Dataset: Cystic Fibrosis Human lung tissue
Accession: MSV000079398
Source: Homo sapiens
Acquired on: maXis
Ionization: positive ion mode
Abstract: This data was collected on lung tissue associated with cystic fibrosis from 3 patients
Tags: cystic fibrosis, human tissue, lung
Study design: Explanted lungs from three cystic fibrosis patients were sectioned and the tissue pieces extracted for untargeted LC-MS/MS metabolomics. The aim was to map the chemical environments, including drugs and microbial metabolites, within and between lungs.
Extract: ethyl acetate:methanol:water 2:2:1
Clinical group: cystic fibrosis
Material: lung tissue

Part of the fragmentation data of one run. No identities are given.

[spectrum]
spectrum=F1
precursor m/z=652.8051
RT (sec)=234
Product m/z	RelativeIntensity
129.1022	0.32
130.0862	0.05
201.0878	0.04
209.0938	0.05
213.0876	0.07
226.1194	0.08
227.1236	0.03
244.1295	0.05
258.1454	0.09
276.1528	0.06
332.1293	0.05
344.1248	0.09
355.1585	0.04
389.2433	0.06
544.2006	0.08
545.2109	0.06
585.2512	0.04
652.8059	1.00

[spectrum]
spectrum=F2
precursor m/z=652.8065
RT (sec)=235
Product m/z	RelativeIntensity
102.0552	0.06
129.1023	0.32
147.1136	0.06
201.0817	0.07
209.0916	0.07
213.0870	0.07
226.1194	0.18
230.1111	0.07
243.1342	0.06
244.1306	0.07
258.1454	0.10
276.1544	0.11
344.1291	0.11
389.2402	0.05
415.1708	0.07
544.2091	0.08
545.2142	0.06
652.8060	1.00

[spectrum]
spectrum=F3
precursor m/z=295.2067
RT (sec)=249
Product m/z	RelativeIntensity
98.0940	0.05
111.0815	0.07
113.0603	0.07
116.0714	0.04
158.1178	0.27
177.1202	0.06
215.1730	0.07
224.1557	0.05
237.1626	0.11
266.1858	0.04
295.2066	1.00

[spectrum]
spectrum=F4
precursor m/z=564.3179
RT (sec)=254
Product m/z	RelativeIntensity
129.1025	1.00
147.1111	0.15
187.1032	0.21
195.1187	0.14
201.0881	0.22
213.0900	0.20
215.1364	0.22
226.1185	0.40
240.1360	0.19
243.1319	0.15
244.1298	0.16
262.1436	0.29
344.1281	0.29
409.2011	0.23
410.2106	0.17
470.2154	0.15
537.3024	0.21
564.3149	0.40

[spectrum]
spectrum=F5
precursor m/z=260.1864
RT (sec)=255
Product m/z	RelativeIntensity
201.1115	0.31
202.1181	0.04
235.1805	0.05
260.1844	1.00

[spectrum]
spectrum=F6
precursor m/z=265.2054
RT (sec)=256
Product m/z	RelativeIntensity
105.0695	0.01
112.1124	0.02
119.0861	0.01
126.0917	0.01
147.1162	0.01
198.1563	0.17
205.1642	0.02
206.1717	0.07
207.1613	0.07
213.1632	0.01
214.1680	0.03
215.1761	0.02
235.1750	0.19
236.1765	0.01
244.1810	0.52
245.1823	0.03
256.1978	0.05
265.2051	1.00

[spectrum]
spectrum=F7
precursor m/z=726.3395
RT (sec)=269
Product m/z	RelativeIntensity
129.1014	0.28
209.0920	0.08
213.0890	0.07
226.1178	0.07
237.1231	0.12
240.1365	0.19
244.1300	0.13
265.1196	0.11
294.1806	0.11
344.1266	0.06
364.1778	0.07
373.1769	0.07
470.2135	0.06
719.3931	0.06
723.3626	0.13
723.8529	0.18
724.3588	0.09
726.3395	1.00

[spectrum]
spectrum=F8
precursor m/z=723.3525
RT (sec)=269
Product m/z	RelativeIntensity
102.0547	0.23
129.1028	0.91
184.1006	0.24
213.0824	0.25
226.1197	0.28
237.1205	0.94
240.1326	0.57
244.1278	0.34
258.1484	0.19
265.1192	0.36
267.1382	0.25
276.1567	0.20
294.1815	0.29
544.2066	0.31
591.2949	0.22
641.3073	0.22
657.2908	0.39
723.3472	1.00

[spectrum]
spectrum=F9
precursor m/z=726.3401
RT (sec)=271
Product m/z	RelativeIntensity
129.1023	0.51
201.0883	0.04
213.0878	0.06
226.1180	0.13
240.1344	0.20
244.1289	0.08
258.1435	0.05
265.1173	0.04
294.1807	0.14
344.1244	0.05
355.1599	0.05
415.1611	0.05
544.2074	0.13
657.2917	0.05
723.3546	0.09
723.8526	0.05
724.3553	0.03
726.3406	1.00

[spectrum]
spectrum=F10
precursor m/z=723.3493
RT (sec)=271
Product m/z	RelativeIntensity
129.1029	1.00
147.1100	0.12
213.0887	0.16
226.1214	0.32
237.1202	0.12
240.1336	0.25
243.1379	0.14
244.1287	0.32
258.1447	0.11
265.1167	0.15
294.1813	0.16
355.1706	0.12
415.1685	0.14
544.2050	0.11
585.2579	0.13
657.2960	0.15
658.2952	0.12
723.3519	0.23

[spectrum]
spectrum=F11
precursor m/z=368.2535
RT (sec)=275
Product m/z	RelativeIntensity
113.0598	0.27
115.0748	0.61
116.0703	0.39
116.1091	0.22
127.0786	0.20
144.1033	0.53
158.1188	0.39
289.2124	0.28
300.2165	0.29
368.2512	1.00

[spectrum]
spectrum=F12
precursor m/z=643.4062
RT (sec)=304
Product m/z	RelativeIntensity
102.0652	0.15
131.0730	0.05
133.0865	0.13
146.1030	0.04
177.1098	0.08
265.1662	0.05
309.1822	0.06
333.0641	1.00
334.0658	0.26
355.0454	0.05
626.8786	0.04
634.8976	0.13
635.3929	0.11
635.8948	0.11
636.3906	0.05
643.4005	0.29

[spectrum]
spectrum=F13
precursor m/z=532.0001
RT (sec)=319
Product m/z	RelativeIntensity
115.0493	0.03
132.0438	0.03
143.0819	1.00
144.0835	0.02
160.0430	0.16
302.1179	0.08
359.1342	0.08
376.0974	0.03
518.1691	0.28

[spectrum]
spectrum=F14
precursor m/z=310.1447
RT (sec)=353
Product m/z	RelativeIntensity
115.0574	0.03
117.0704	0.03
148.1119	0.32
149.1154	0.04
310.1424	1.00

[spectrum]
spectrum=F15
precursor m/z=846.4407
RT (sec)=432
Product m/z	RelativeIntensity
107.0848	0.03
119.0855	0.44
120.0901	0.03
129.0526	0.03
135.0801	0.23
136.0820	0.03
147.0639	0.05
281.1364	0.06
282.1446	0.02
295.1193	0.02
415.2122	1.00
416.2150	0.17
417.2131	0.04
432.2384	0.43
433.2415	0.12
437.1929	0.40

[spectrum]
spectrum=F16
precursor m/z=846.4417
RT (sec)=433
Product m/z	RelativeIntensity
107.0842	0.02
119.0855	0.91
120.0888	0.06
129.0550	0.06
133.0682	0.02
135.0810	0.32
136.0840	0.03
147.0662	0.06
281.1384	0.17
415.2117	1.00
416.2156	0.24
417.2178	0.04
432.2372	0.34
433.2414	0.08
434.2447	0.03
437.1935	0.58

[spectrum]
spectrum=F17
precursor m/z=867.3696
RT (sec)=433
Product m/z	RelativeIntensity
437.1967	0.03
453.1680	1.00
454.1740	0.21
455.1661	0.13
456.1608	0.04

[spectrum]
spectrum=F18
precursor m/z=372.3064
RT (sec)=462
Product m/z	RelativeIntensity
144.0997	0.05
313.2372	0.11
314.2368	0.04
315.2467	0.02
370.3054	0.04
372.3099	1.00

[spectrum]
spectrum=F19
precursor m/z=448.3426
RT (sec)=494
Product m/z	RelativeIntensity
107.0879	0.03
144.1014	0.04
390.2773	0.03
446.3212	0.04
448.3419	1.00

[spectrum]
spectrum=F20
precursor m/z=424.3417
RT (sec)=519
Product m/z	RelativeIntensity
144.1046	0.18
365.2692	0.15
367.2853	0.18
385.1758	0.13
424.3403	1.00

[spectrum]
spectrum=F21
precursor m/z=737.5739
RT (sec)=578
Product m/z	RelativeIntensity
124.9974	0.06
184.0731	1.00
185.0773	0.19
186.0797	0.10
313.2713	0.05
733.5568	0.10
734.5669	0.44
735.5670	0.35

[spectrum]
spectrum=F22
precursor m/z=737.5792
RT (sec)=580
Product m/z	RelativeIntensity
124.9993	0.05
184.0729	1.00
185.0777	0.13
186.0774	0.05
733.5583	0.14
734.5624	0.40
735.5701	0.12

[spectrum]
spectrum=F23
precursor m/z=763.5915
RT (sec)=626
Product m/z	RelativeIntensity
124.9997	0.05
184.0737	1.00
185.0761	0.09
186.0774	0.05
759.5726	0.13
760.5797	0.20
761.5827	0.09

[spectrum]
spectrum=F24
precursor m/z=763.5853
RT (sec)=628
Product m/z	RelativeIntensity
124.9991	0.03
184.0731	1.00
185.0756	0.13
186.0762	0.05
759.5665	0.19
760.5756	0.19
761.5800	0.15

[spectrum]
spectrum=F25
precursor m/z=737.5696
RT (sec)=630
Product m/z	RelativeIntensity
124.9965	0.07
184.0722	1.00
185.0737	0.22
186.0746	0.06
733.5482	0.10
734.5598	0.30
735.5640	0.23

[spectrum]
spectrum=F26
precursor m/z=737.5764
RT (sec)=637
Product m/z	RelativeIntensity
124.9989	0.07
184.0745	1.00
185.0763	0.15
733.5497	0.10
734.5663	0.26
735.4904	0.02
735.5699	0.17

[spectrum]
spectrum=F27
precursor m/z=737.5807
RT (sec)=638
Product m/z	RelativeIntensity
125.0017	0.04
184.0740	1.00
185.0753	0.16
186.0766	0.05
733.5594	0.09
734.5663	0.30
735.5727	0.17

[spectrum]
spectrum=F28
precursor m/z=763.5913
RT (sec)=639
Product m/z	RelativeIntensity
125.0008	0.04
184.0744	1.00
185.0770	0.10
186.0777	0.04
759.5739	0.15
760.5793	0.24
761.5881	0.12

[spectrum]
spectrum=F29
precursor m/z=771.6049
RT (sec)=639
Product m/z	RelativeIntensity
184.0741	1.00
185.0776	0.24
341.3033	0.08
628.5302	0.05
767.5771	0.35
768.5865	0.27
769.5895	0.10

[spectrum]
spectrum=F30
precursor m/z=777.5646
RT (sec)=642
Product m/z	RelativeIntensity
95.0823	0.08
123.1171	0.16
146.9828	1.00
184.0748	0.34
263.2351	0.07
441.2354	0.14
465.2425	0.11
478.3341	0.08
575.5052	0.41
576.5125	0.14
597.4898	0.58
721.4754	0.08
722.4813	0.07

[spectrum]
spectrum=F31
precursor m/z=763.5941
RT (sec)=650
Product m/z	RelativeIntensity
125.0014	0.04
184.0752	1.00
185.0782	0.15
186.0791	0.03
759.5754	0.16
760.5836	0.22
761.5931	0.07

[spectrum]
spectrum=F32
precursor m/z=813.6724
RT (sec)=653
Product m/z	RelativeIntensity
146.9808	0.06
184.0715	1.00
185.0736	0.17
186.0756	0.04
341.3006	0.04
627.5297	0.12
628.5247	0.06
629.5416	0.05
758.5549	0.04
759.5687	0.05
809.5764	0.09
810.5870	0.11
811.5797	0.07
813.6788	0.08

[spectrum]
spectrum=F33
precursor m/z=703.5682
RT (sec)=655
Product m/z	RelativeIntensity
125.0001	0.05
184.0723	1.00
561.5134	0.05
703.5679	0.08

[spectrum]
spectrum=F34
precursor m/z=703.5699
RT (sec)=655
Product m/z	RelativeIntensity
184.0722	1.00
703.5709	0.06

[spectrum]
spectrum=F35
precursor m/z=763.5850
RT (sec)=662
Product m/z	RelativeIntensity
125.0000	0.04
184.0738	1.00
185.0770	0.11
186.0775	0.03
759.5729	0.17
760.5740	0.16
761.5851	0.11

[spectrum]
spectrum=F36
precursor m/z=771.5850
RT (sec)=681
Product m/z	RelativeIntensity
95.0831	0.06
184.0737	1.00
185.0751	0.17
186.0821	0.07
341.3008	0.09
627.5345	0.17
628.5432	0.21
630.5427	0.05
757.5611	0.05
758.5761	0.05
767.5718	0.14
768.5612	0.19
769.5576	0.12
771.5952	0.05

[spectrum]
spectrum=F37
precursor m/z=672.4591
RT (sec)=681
Product m/z	RelativeIntensity
125.0022	0.07
184.0735	1.00
185.0773	0.06

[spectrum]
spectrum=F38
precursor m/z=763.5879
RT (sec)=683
Product m/z	RelativeIntensity
124.9992	0.05
184.0734	1.00
185.0750	0.12
186.0762	0.03
759.5715	0.13
760.5795	0.15
761.5840	0.12

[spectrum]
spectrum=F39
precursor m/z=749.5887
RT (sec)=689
Product m/z	RelativeIntensity
135.1180	0.06
184.0736	1.00
185.0779	0.09
266.2830	0.08
364.2589	0.22
389.3131	0.19
390.3097	0.06
514.4612	0.06
606.5598	0.10
611.5368	0.08
745.5941	0.08
746.5736	0.07
747.5645	0.17
749.5825	0.07

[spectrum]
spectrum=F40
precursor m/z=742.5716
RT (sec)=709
Product m/z	RelativeIntensity
98.9866	0.02
146.9818	0.04
149.1346	0.02
184.0744	1.00
185.0794	0.04
537.4948	0.02
603.5358	0.10
604.5340	0.03
605.5440	0.02
683.4790	0.02
740.5469	0.05
742.5718	0.18

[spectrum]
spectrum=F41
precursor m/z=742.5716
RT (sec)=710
Product m/z	RelativeIntensity
120.9623	0.02
125.0004	0.05
146.9809	0.07
184.0743	1.00
185.0758	0.05
265.2578	0.02
603.5358	0.06
604.5443	0.04
605.5497	0.02
742.5751	0.15

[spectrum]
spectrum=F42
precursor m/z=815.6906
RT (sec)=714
Product m/z	RelativeIntensity
133.1028	0.03
146.9816	0.06
184.0732	1.00
185.0729	0.06
311.2508	0.03
337.2702	0.35
338.2731	0.08
339.2878	0.03
359.2544	0.07
361.2730	0.13
362.2773	0.04
457.2214	0.03
811.5919	0.07
812.6107	0.25
813.6208	0.24
815.6943	0.03

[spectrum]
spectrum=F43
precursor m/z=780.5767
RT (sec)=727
Product m/z	RelativeIntensity
125.0037	0.06
184.0741	1.00
185.0765	0.04
526.3351	0.03
778.5455	0.10

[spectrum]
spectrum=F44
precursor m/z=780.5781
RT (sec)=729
Product m/z	RelativeIntensity
117.0711	0.03
125.0005	0.07
166.0666	0.03
184.0742	1.00
185.0797	0.03
637.5634	0.03
778.5336	0.12
780.5805	0.08

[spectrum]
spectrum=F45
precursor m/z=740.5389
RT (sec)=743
Product m/z	RelativeIntensity
95.0849	0.05
184.0743	0.71
195.0063	0.13
237.2248	0.06
239.2423	0.06
313.2692	0.06
549.4897	1.00
550.4921	0.39
551.4944	0.10
597.4927	0.07
603.5377	0.05

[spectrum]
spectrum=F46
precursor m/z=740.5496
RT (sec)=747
Product m/z	RelativeIntensity
109.1006	0.04
111.1171	0.06
135.1173	0.04
184.0742	1.00
195.0051	0.09
219.2132	0.06
237.2186	0.05
239.2361	0.07
240.2461	0.05
311.2589	0.05
549.4872	0.94
550.4923	0.43
551.4980	0.10
552.4926	0.06
597.4705	0.04
738.5070	0.04
740.5461	0.05

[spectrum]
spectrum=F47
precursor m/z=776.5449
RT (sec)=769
Product m/z	RelativeIntensity
124.9983	0.10
146.9797	0.06
184.0712	1.00
339.2859	0.31
340.2914	0.10
387.2971	0.06
601.5159	0.14
772.6019	0.08
774.5971	0.13

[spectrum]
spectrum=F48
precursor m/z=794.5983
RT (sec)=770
Product m/z	RelativeIntensity
124.9986	0.04
146.9796	0.04
184.0725	1.00
185.0775	0.05
194.9985	0.08
247.2384	0.03
339.2864	0.66
340.2910	0.19
341.2888	0.07
459.2504	0.03
601.5125	0.14
602.5169	0.11
603.5195	0.07
605.5475	0.04
734.5600	0.04
735.5671	0.04
794.5978	0.25

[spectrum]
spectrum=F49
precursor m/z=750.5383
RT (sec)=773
Product m/z	RelativeIntensity
125.0013	0.05
184.0743	1.00
185.0782	0.16
186.0796	0.10
313.2717	0.07
314.2799	0.04
339.2868	0.18
340.2901	0.05
361.2649	0.08
576.5118	0.04
746.6085	0.07
747.6139	0.08
748.5942	0.09
750.5376	0.07

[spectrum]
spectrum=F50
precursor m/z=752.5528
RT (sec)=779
Product m/z	RelativeIntensity
104.1033	0.06
124.9963	0.05
146.9808	0.07
184.0726	1.00
185.0749	0.10
313.2702	0.05
339.2830	0.05
361.2677	0.04
611.4807	0.07
749.5514	0.04
750.5671	0.07
752.5605	0.13

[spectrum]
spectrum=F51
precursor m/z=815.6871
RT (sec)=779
Product m/z	RelativeIntensity
124.9985	0.05
184.0726	1.00
185.0766	0.10
186.0792	0.04
339.2861	0.04
625.5121	0.05
626.5234	0.04
627.5370	0.05
628.5292	0.07
760.5743	0.03
811.5966	0.23
812.6030	0.30
813.6068	0.08
815.6845	0.03

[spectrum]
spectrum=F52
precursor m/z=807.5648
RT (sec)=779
Product m/z	RelativeIntensity
124.9997	0.03
184.0733	1.00
185.0756	0.03

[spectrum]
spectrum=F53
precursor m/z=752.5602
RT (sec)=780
Product m/z	RelativeIntensity
125.0004	0.05
133.1034	0.07
146.9835	0.14
184.0745	1.00
185.0789	0.16
339.2862	0.08
392.2952	0.10
484.2757	0.06
563.5035	0.08
573.4700	0.08
749.5870	0.08

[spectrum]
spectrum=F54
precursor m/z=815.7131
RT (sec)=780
Product m/z	RelativeIntensity
184.0739	1.00
185.0783	0.13
339.2960	0.06
341.3106	0.06
361.2769	0.04
625.5187	0.05
628.5311	0.03
629.5435	0.04
760.5629	0.03
760.6243	0.04
811.6095	0.25
812.6103	0.17
813.6113	0.15
813.6818	0.06

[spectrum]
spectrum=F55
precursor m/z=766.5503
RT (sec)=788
Product m/z	RelativeIntensity
125.0010	0.09
184.0726	1.00
185.0750	0.05
186.0789	0.07
194.9978	0.05
311.2600	0.05
313.2707	0.24
314.2728	0.05
337.2735	0.08
339.2867	0.16
340.2885	0.13
575.4978	0.39
576.5038	0.17
623.4991	0.05
713.5004	0.05
756.5511	0.05
762.5843	0.27
763.5941	0.11

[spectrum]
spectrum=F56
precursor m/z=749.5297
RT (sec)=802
Product m/z	RelativeIntensity
104.1074	0.05
145.1044	0.05
166.0623	0.05
184.0729	1.00
185.0774	0.09
194.9989	0.04
577.5126	0.08
578.5223	0.05
745.5865	0.07
746.6004	0.26
747.6043	0.16
749.5260	0.04

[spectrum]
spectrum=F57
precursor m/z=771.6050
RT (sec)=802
Product m/z	RelativeIntensity
124.9989	0.07
146.9809	0.06
184.0730	1.00
185.0772	0.15
195.0017	0.31
340.3020	0.08
577.5126	0.09
578.5201	0.21
579.5239	0.17
581.5249	0.05
768.5836	0.12
769.5869	0.13
771.6010	0.11

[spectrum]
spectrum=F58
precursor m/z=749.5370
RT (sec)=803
Product m/z	RelativeIntensity
146.9813	0.04
184.0743	1.00
185.0771	0.12
186.0774	0.09
339.2928	0.07
359.2607	0.03
563.4929	0.04
577.5241	0.14
578.5317	0.06
607.5077	0.04
746.5171	0.04
746.6062	0.27
747.5120	0.04
747.6110	0.12

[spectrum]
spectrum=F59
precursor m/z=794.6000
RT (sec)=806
Product m/z	RelativeIntensity
109.0968	0.05
146.9798	0.05
184.0737	1.00
185.0762	0.08
195.0004	0.10
198.9700	0.08
216.9837	0.04
337.2744	0.05
339.2888	0.15
340.2872	0.06
341.3049	0.04
601.5320	0.06
603.5256	0.36
604.5313	0.21
605.5406	0.12
606.5576	0.06
792.5611	0.09
794.6080	0.22

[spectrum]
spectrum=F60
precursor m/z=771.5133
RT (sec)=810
Product m/z	RelativeIntensity
184.0733	1.00
185.0785	0.06
195.0033	0.29
577.5200	0.13
578.5236	0.47
579.5262	0.20
599.5172	0.05
760.5915	0.09
768.5900	0.11
769.5975	0.10
771.5164	0.23

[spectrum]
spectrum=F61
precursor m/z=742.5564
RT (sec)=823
Product m/z	RelativeIntensity
184.0729	1.00
185.0769	0.05
195.0016	0.09
551.5023	0.33
552.5009	0.14
553.5041	0.08
599.4968	0.05
605.5334	0.06
742.5469	0.14

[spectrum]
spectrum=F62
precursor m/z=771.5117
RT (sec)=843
Product m/z	RelativeIntensity
184.0735	1.00
185.0773	0.05
195.0029	0.39
577.5244	0.07
578.5202	0.18
579.5239	0.07
603.5222	0.05
604.5369	0.05
768.5843	0.16
769.5896	0.10
771.5182	0.32

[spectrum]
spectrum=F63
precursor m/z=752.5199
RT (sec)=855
Product m/z	RelativeIntensity
124.9984	0.07
146.9814	0.12
184.0736	1.00
185.0788	0.03
385.2709	0.06
386.2814	0.08
387.2747	0.03
551.5096	0.03
613.5328	0.03
697.4739	0.03
726.5002	0.03
748.6037	0.05
749.5403	0.06
750.6010	0.03
752.5207	0.13

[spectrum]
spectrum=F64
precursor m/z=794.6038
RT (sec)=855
Product m/z	RelativeIntensity
109.1016	0.05
146.9837	0.22
184.0740	1.00
185.0803	0.16
195.0025	0.09
198.9765	0.06
265.2531	0.08
339.2879	0.18
341.3070	0.08
603.5358	0.40
604.5416	0.23
605.5510	0.10
734.5710	0.10
735.5368	0.06
756.5469	0.05
778.5327	0.05
782.5753	0.11
794.6071	0.21

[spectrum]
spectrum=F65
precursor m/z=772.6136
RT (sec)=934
Product m/z	RelativeIntensity
124.9980	0.06
184.0734	1.00
185.0761	0.11
194.9973	0.08
756.5255	0.06
768.5701	0.12
769.5657	0.08
770.5992	0.15
772.6176	0.23

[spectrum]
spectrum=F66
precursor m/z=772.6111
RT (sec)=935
Product m/z	RelativeIntensity
125.0033	0.05
184.0718	1.00
185.0741	0.13
760.5812	0.04
768.5547	0.06
769.5823	0.05
770.5894	0.11
772.6128	0.16

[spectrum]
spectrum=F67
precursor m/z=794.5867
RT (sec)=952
Product m/z	RelativeIntensity
184.0732	1.00
185.0756	0.06
339.2762	0.08
341.3125	0.05
603.5314	0.09
604.5425	0.06
605.5389	0.07
725.5613	0.05
726.5437	0.06
735.5731	0.07
760.5833	0.05
792.5597	0.08
794.5839	0.25

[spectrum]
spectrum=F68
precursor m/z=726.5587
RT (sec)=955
Product m/z	RelativeIntensity
124.9978	0.04
146.9808	0.09
184.0742	1.00
361.2613	0.06
542.4930	0.16
543.4965	0.08
724.5421	0.04
726.5609	0.20

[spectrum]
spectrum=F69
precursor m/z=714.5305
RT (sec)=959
Product m/z	RelativeIntensity
124.9988	0.05
184.0735	1.00
263.2381	0.05
575.5013	0.33
576.5025	0.15
577.5167	0.05
714.5221	0.04

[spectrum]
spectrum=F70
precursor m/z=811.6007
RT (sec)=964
Product m/z	RelativeIntensity
124.9984	0.05
184.0727	1.00
185.0740	0.09
186.0772	0.04
807.5602	0.05
808.5783	0.17
809.5847	0.08
811.5973	0.12

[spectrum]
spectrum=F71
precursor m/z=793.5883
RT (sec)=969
Product m/z	RelativeIntensity
184.0735	1.00
185.0759	0.09
341.3154	0.04
603.5306	0.09
651.5400	0.05
735.5637	0.04
782.5485	0.04
790.5663	0.03
791.5654	0.06
793.5930	0.17

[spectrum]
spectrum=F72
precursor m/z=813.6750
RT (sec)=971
Product m/z	RelativeIntensity
124.9993	0.04
184.0726	1.00
185.0738	0.11
809.5861	0.10
810.5947	0.23
811.6060	0.22
813.6700	0.07

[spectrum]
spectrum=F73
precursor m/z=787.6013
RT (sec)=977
Product m/z	RelativeIntensity
125.0001	0.04
184.0745	1.00
185.0769	0.15
186.0779	0.04
783.5721	0.25
784.5760	0.17
785.5811	0.04
787.6039	0.06

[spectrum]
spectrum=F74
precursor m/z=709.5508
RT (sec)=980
Product m/z	RelativeIntensity
125.0011	0.02
184.0743	1.00
185.0765	0.10
186.0796	0.02
706.5400	0.46
707.5440	0.30
